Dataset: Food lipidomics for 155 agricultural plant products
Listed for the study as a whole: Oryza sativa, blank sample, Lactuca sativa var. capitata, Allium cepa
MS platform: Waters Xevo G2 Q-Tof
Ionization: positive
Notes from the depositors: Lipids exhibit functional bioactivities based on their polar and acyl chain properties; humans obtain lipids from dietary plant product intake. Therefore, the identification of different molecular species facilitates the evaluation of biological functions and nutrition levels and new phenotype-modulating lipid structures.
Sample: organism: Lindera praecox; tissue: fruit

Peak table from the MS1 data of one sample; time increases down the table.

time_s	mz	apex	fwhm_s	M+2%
402	688.489	1.4e3	7	-
402	692.514	1.0e3	3	-
402	758.579	9.3e2	5	-
402	835.680	3.4e2	4	-
402	573.546	3.0e2	2	-
402	701.613	3.0e2	1	-
402	576.484	3.1e2	2	-
402	674.474	2.8e2	3	-
402	1438.961	7.7e2	4	-
402	885.551	6.6e2	3	-
402	718.531	6.6e2	2	-
402	712.511	5.0e2	2	-
402	688.620	3.5e2	3	-
402	572.540	3.5e2	2	-
402	171.146	3.4e2	4	-
402	887.753	1.1e3	3	-
402	1469.955	7.6e2	2	-
402	167.035	4.6e2	5	-
402	1462.994	4.4e2	1	-
402	1463.966	3.1e2	1	-
403	930.608	7.3e2	5	-
403	155.116	5.7e2	1	-
403	128.106	4.9e2	5	-
403	758.563	1.2e3	15	-
403	1449.967	7.9e2	6	-
403	673.478	7.3e2	2	-
403	671.456	5.6e2	1	-
403	803.359	3.6e2	2	-
403	183.151	3.1e2	3	-
403	1146.887	2.9e2	3	-
403	1063.765	6.1e2	2	-
403	689.498	4.2e2	3	-
403	698.473	3.3e2	3	-
404	836.677	7.7e2	3	-
404	684.601	4.8e2	2	-
404	188.956	6.8e2	5	-
404	170.130	6.7e2	5	-
404	1061.835	5.9e2	5	-
404	713.488	5.7e2	6	-
404	782.574	4.5e2	2	-
